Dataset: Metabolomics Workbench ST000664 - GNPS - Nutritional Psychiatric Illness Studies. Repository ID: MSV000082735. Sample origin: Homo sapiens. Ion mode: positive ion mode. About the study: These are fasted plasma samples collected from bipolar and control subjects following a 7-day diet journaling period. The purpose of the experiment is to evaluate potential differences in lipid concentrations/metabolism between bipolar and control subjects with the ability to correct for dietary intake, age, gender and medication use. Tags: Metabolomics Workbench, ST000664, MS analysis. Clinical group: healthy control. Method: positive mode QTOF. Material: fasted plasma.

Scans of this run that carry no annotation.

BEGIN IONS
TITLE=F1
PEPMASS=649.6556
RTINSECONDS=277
184.0704 68
195.0361 33
303.3004 27
312.3256 999
321.3159 97
338.3394 642
596.4617 21
649.6528 187
END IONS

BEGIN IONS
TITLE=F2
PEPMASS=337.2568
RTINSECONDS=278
59.0650 63
135.1176 27
201.0466 99
216.9568 138
279.0961 999
321.3137 84
END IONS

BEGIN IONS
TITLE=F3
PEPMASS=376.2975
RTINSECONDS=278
85.1041 25
95.0855 40
97.1011 20
137.1362 31
166.0551 27
256.9577 89
256.9818 22
267.2644 102
341.3008 475
359.3133 267
374.2648 134
376.2948 999
END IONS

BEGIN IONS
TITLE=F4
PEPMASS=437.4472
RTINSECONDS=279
83.0863 50
98.9765 26
100.1136 999
375.2690 37
376.2925 82
377.2916 424
392.2889 24
395.3032 113
437.4463 298
END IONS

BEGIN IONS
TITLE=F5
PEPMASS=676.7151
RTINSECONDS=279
303.3054 60
304.3082 61
321.3156 126
322.3189 123
338.3422 995
339.3460 999
END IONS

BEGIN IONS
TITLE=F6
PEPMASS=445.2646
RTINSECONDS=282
59.0630 24
164.9870 43
179.0005 96
180.9796 24
194.9971 47
195.0350 25
247.0638 82
261.0797 28
360.3199 30
427.2511 999
427.3560 23
428.3742 23
END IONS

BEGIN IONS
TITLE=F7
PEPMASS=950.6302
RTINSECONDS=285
259.1697 223
543.2916 32
599.3577 23
691.3491 45
709.3576 118
747.4052 48
765.4182 119
803.4735 70
821.4788 106
841.5157 21
859.5311 65
897.5852 43
915.5972 52
950.6341 999
END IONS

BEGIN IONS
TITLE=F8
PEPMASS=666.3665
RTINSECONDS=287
335.1771 24
433.1552 27
453.1239 31
509.1846 114
565.2482 83
621.3098 968
666.3672 999
END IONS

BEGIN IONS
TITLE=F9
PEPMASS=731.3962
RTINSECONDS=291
111.0917 705
184.0713 129
621.3011 18
643.2801 141
731.3859 999
END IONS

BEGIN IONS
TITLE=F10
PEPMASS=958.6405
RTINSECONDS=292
335.1804 23
509.1859 79
565.2491 102
621.3112 999
958.6448 409
END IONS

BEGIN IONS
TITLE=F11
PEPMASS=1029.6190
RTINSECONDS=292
509.1827 24
565.2388 31
566.2488 21
621.3093 301
622.3127 347
638.3386 110
639.3428 174
643.2933 999
1029.6240 395
END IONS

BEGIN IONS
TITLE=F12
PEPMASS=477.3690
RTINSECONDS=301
59.0631 999
314.9716 25
335.1772 102
417.1615 85
459.2405 30
477.3689 999
END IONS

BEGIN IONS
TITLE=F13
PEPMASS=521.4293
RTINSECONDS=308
59.0632 307
195.0401 121
361.1027 19
399.3731 31
417.1580 180
445.3670 65
503.3893 11
503.4104 135
504.3185 43
521.4264 999
END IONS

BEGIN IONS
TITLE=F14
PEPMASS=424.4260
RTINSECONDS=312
59.0630 999
89.0589 21
133.0867 31
239.1502 108
279.1521 22
366.3631 34
371.2942 26
407.3389 80
424.4276 850
END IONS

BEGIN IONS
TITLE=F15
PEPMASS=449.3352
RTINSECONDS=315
59.0627 981
134.9785 47
195.0382 133
196.0436 57
197.0436 86
255.0047 162
255.0933 65
333.3109 37
369.0560 59
391.2060 40
391.2269 60
449.3392 999
END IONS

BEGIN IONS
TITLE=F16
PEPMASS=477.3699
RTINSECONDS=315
59.0628 649
151.0795 86
195.0315 146
317.1097 62
419.3397 107
419.3556 36
477.3748 999
END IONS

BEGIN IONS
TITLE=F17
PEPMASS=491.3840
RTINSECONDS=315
59.0627 546
310.8938 31
323.0966 21
456.3539 170
491.3858 999
END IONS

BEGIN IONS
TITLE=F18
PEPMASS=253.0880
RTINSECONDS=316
59.0633 461
88.9384 28
114.9524 20
116.9686 663
134.9785 57
152.9884 30
195.0375 999
END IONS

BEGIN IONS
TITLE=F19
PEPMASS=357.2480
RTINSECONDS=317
59.0634 46
118.9197 68
136.9350 65
162.9449 177
166.0650 53
180.9610 37
222.0158 41
236.2343 134
240.0310 96
264.2647 34
284.2691 140
297.0397 36
348.2447 379
357.2499 999
END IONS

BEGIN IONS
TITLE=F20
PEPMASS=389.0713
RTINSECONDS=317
116.9684 264
134.9783 29
152.9893 23
195.0368 999
371.0552 172
389.0667 60
END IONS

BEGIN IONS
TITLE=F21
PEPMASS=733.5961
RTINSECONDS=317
184.0736 391
657.5350 29
675.5413 999
733.5933 474
END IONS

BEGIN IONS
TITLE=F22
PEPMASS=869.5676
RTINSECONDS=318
184.0740 280
481.4137 36
675.4409 28
675.5422 999
697.5214 43
749.4738 30
869.5596 135
END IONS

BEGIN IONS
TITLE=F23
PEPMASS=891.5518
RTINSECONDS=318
514.4487 39
514.4686 105
599.5002 42
638.4436 366
697.5291 999
806.5210 25
831.4324 50
891.5609 480
END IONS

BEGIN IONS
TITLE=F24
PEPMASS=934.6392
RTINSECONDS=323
415.1748 63
471.2392 77
527.3005 123
563.2262 36
581.2369 79
619.2887 41
637.3004 116
639.4263 30
675.3497 74
693.3638 154
731.4152 104
749.4267 256
805.4883 84
934.6418 999
END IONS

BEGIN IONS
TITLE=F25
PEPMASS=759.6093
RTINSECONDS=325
184.0737 297
701.5588 999
END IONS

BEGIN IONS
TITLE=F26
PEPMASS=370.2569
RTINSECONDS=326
69.0715 26
118.9226 46
136.9302 26
162.9459 226
180.9603 66
222.0136 42
222.0245 39
240.0292 41
256.2549 35
262.2545 198
294.2010 19
355.2444 83
361.2546 223
370.2597 999
END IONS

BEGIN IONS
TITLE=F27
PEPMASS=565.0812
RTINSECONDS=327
116.9668 24
195.0358 210
310.9953 42
329.0082 111
371.0555 999
END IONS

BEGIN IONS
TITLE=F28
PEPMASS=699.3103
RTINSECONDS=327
119.0843 392
120.0890 242
184.0737 56
195.0317 30
295.1029 73
385.3042 63
653.4434 81
654.4393 999
675.5409 124
697.5324 84
END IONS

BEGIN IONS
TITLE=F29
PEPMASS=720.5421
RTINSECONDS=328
184.0738 60
185.0821 11
280.2623 9
381.2987 18
461.7937 31
500.4788 131
518.4830 68
518.5129 15
636.4200 14
650.3976 9
680.4335 28
690.9988 63
718.2295 8
720.5320 999
END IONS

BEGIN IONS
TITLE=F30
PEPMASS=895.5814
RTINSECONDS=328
184.0738 167
701.5586 999
723.5399 26
895.5906 182
END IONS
